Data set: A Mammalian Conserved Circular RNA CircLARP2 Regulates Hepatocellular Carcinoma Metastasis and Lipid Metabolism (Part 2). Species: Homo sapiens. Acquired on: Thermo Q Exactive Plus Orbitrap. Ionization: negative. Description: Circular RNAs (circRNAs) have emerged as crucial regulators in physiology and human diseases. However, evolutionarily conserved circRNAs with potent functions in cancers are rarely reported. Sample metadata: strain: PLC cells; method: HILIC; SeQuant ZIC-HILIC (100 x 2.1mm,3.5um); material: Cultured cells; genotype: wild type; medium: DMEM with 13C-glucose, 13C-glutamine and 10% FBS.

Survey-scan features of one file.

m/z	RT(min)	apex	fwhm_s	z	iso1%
492.350	5.47	9.8e5	2	-	-
497.367	5.47	9.6e5	3	1	15
626.277	5.47	6.0e5	3	1	35
255.233	5.47	5.8e5	3	1	23
629.287	5.47	5.6e5	3	1	33
617.348	5.47	5.6e5	3	-	-
488.337	5.47	4.7e5	2	-	-
485.279	5.47	4.2e5	7	-	-
639.320	5.47	3.9e5	3	1	59
528.309	5.47	3.6e5	3	-	-
267.273	5.47	3.4e5	2	-	-
452.314	5.47	3.3e5	3	-	-
643.333	5.47	3.2e5	3	1	25
499.373	5.47	3.0e5	2	-	-
615.342	5.47	2.8e5	3	-	-
257.212	5.47	2.5e5	3	-	-
625.305	5.47	2.3e5	3	1	55
532.299	5.47	2.2e5	3	-	-
539.332	5.47	2.1e5	2	-	-
269.280	5.47	1.9e5	2	-	-
533.312	5.48	6.3e5	3	1	27
487.333	5.48	1.9e5	2	-	-
619.355	5.48	1.0e6	3	-	-
679.316	5.48	7.0e5	4	1	30
641.326	5.48	4.3e5	3	1	47
687.342	5.48	3.1e5	4	-	-
614.338	5.48	3.0e5	3	-	-
638.316	5.48	2.8e5	3	-	-
134.865	5.48	2.0e5	9	-	-
688.345	5.48	2.7e5	4	-	-
686.339	5.48	2.5e5	3	-	-
657.318	5.48	2.4e5	3	-	-
410.237	5.49	7.4e5	7	1	21
676.305	5.49	6.3e5	4	1	35
689.349	5.49	4.8e5	4	-	-
747.303	5.49	2.7e5	4	1	44
744.293	5.49	2.3e5	2	1	47
759.343	5.49	2.2e5	4	-	-
685.336	5.49	1.8e5	4	-	-
549.291	5.51	7.8e5	2	1	30
493.343	5.51	4.5e5	2	-	-
488.326	5.51	2.9e5	2	-	-
494.346	5.51	2.9e5	2	-	-
489.330	5.51	2.1e5	3	-	-
614.268	5.51	5.1e5	2	1	44
492.340	5.51	3.9e5	2	-	-
578.219	5.51	3.8e5	2	1	45
491.336	5.51	3.8e5	2	-	-
281.248	5.51	3.7e5	2	-	-
617.279	5.51	3.3e5	2	1	37
682.256	5.51	2.9e5	2	1	30
581.229	5.51	2.6e5	2	1	26
685.267	5.51	2.2e5	2	1	35
536.252	5.51	1.7e5	2	-	-
490.333	5.52	3.9e5	2	-	-
588.897	5.52	3.6e5	3	-	-
532.866	5.52	2.9e5	3	-	-
318.874	5.52	2.4e5	3	-	-
466.873	5.52	1.7e5	3	-	-
284.877	5.52	1.1e6	3	1	23
222.841	5.52	1.1e6	3	-	-
452.923	5.52	9.2e5	3	1	9
520.910	5.52	6.5e5	2	-	-
306.919	5.52	6.4e5	2	-	-
238.931	5.52	5.3e5	3	-	-
464.878	5.52	4.8e5	3	-	-
402.894	5.52	4.7e5	3	1	15
102.957	5.52	4.2e5	4	-	-
266.919	5.52	3.6e5	4	-	-
270.862	5.52	3.3e5	4	-	-
470.881	5.52	3.0e5	3	-	-
386.862	5.52	3.0e5	2	-	-
600.853	5.52	2.8e5	2	-	-
374.906	5.52	2.7e5	3	-	-
342.872	5.52	2.5e5	3	-	-
442.894	5.52	2.4e5	2	-	-
242.943	5.52	2.4e5	3	-	-
188.902	5.52	2.4e5	3	-	-
223.841	5.52	2.2e5	3	-	-
482.837	5.52	2.1e5	3	-	-
430.925	5.52	2.0e5	3	-	-
388.858	5.52	1.9e5	2	-	-
170.944	5.52	1.8e5	2	-	-
668.841	5.52	1.8e5	2	-	-
201.859	5.52	1.7e5	4	-	-
308.916	5.52	1.7e5	3	-	-
185.911	5.52	1.7e5	3	-	-
200.859	5.52	8.6e5	3	-	-
312.909	5.52	7.8e5	3	1	20
334.906	5.52	5.1e5	3	1	17
226.962	5.52	4.9e5	4	-	-
326.903	5.52	3.8e5	5	-	-
414.849	5.52	2.2e5	3	-	-
274.885	5.52	2.2e5	3	-	-
362.938	5.52	2.0e5	4	-	-
538.869	5.52	1.9e5	2	-	-
215.921	5.52	1.8e5	3	-	-
656.885	5.52	1.6e5	2	-	-
240.929	5.53	1.7e5	3	-	-
249.964	5.53	1.7e5	3	-	-
505.304	5.54	3.5e5	3	1	54
616.362	5.54	2.8e5	2	-	-
606.211	5.54	2.7e5	3	-	-
199.851	5.54	2.4e5	3	-	-
671.291	5.54	1.7e5	3	-	-
619.372	5.54	1.6e5	2	-	-
502.294	5.54	1.1e6	2	1	29
513.247	5.54	1.8e5	2	-	-
552.203	5.55	1.1e6	2	1	41
301.217	5.55	6.6e5	2	-	-
531.302	5.55	6.3e5	2	-	-
656.241	5.55	6.0e5	2	1	25
534.312	5.55	5.6e5	2	-	-
537.322	5.55	5.6e5	2	1	19
555.213	5.55	5.4e5	2	1	29
255.233	5.55	5.0e5	2	-	-
529.295	5.55	3.6e5	2	-	-
510.236	5.55	3.3e5	2	-	-
603.303	5.55	3.2e5	2	1	38
601.297	5.55	3.1e5	3	-	-
528.292	5.55	3.0e5	2	-	-
567.253	5.55	2.7e5	2	1	40
602.300	5.55	2.6e5	2	-	-
600.293	5.55	2.5e5	2	-	-
563.239	5.55	2.3e5	2	-	-
569.260	5.55	1.9e5	2	-	-
566.250	5.55	1.8e5	2	-	-
562.236	5.55	1.8e5	2	-	-
727.238	5.55	1.7e5	2	-	-
564.243	5.55	1.7e5	3	-	-
557.356	5.55	1.7e5	4	-	-
792.216	5.55	1.7e5	2	-	-
570.282	5.55	1.6e5	2	-	-
459.302	5.55	9.9e5	2	-	-
533.309	5.55	7.8e5	2	-	-
535.316	5.55	7.4e5	3	1	46
591.263	5.55	5.0e5	3	1	30
532.306	5.55	4.7e5	3	-	-
530.299	5.55	4.2e5	3	-	-
565.246	5.55	2.8e5	3	-	-
724.228	5.55	2.8e5	3	1	32
659.250	5.55	2.6e5	3	1	38
526.286	5.55	2.0e5	2	-	-
605.310	5.55	1.9e5	2	-	-
539.329	5.55	1.8e5	2	-	-
527.289	5.55	1.7e5	2	-	-
281.261	5.57	7.7e5	2	1	20
478.330	5.57	7.7e5	5	1	24
271.228	5.57	7.5e5	2	1	18
386.237	5.57	5.7e5	8	-	-
285.275	5.57	5.5e5	2	-	-
279.254	5.57	4.0e5	2	-	-
627.315	5.57	2.8e5	4	-	-
704.327	5.57	2.2e5	4	-	-
277.248	5.57	2.2e5	2	1	32
976.636	5.57	1.7e5	2	-	-
148.061	5.58	8.5e5	6	-	-
283.268	5.58	7.9e5	2	1	21
561.326	5.58	2.4e5	3	-	-
774.322	5.58	1.7e5	4	1	78
448.283	5.58	1.7e5	2	-	-
641.286	5.58	3.4e5	3	1	35
173.926	5.58	2.5e5	26	-	-
653.397	5.58	2.0e5	3	-	-
702.321	5.59	9.7e5	4	1	31
559.328	5.59	9.5e5	3	-	-
575.376	5.59	9.3e5	3	-	-
655.302	5.59	8.6e5	3	1	34
649.384	5.59	4.6e5	4	1	44
683.333	5.59	3.0e5	3	1	43
647.377	5.59	2.9e5	3	-	-
648.381	5.59	2.8e5	4	-	-
645.370	5.59	2.6e5	3	-	-
646.374	5.59	2.3e5	4	-	-
638.276	5.59	2.2e5	3	-	-
720.280	5.59	2.1e5	3	1	44
717.287	5.59	2.1e5	3	-	-
791.278	5.59	1.7e5	4	-	-
652.292	5.59	5.3e5	3	1	46
339.232	5.59	3.0e5	2	1	23
723.290	5.59	2.8e5	4	1	47
519.368	5.59	1.9e5	3	-	-
574.373	5.59	8.3e5	3	-	-
587.416	5.59	6.0e5	3	1	8
624.304	5.59	2.3e5	5	1	43
521.375	5.59	2.0e5	3	-	-
556.317	5.60	7.1e5	3	1	34
770.309	5.60	3.2e5	4	1	40
838.296	5.60	2.7e5	2	-	-
523.382	5.60	2.1e5	3	-	-
680.323	5.60	1.8e5	4	1	49
644.366	5.60	1.8e5	4	-	-
773.319	5.61	6.0e5	4	-	-
129.936	5.61	4.0e5	34	-	-
841.306	5.61	2.6e5	4	1	38
528.309	5.61	8.9e5	2	1	38
531.319	5.62	3.6e5	2	1	38
386.291	5.63	3.9e5	2	1	19
160.935	5.64	4.1e5	27	-	-
510.883	5.64	2.1e5	2	-	-
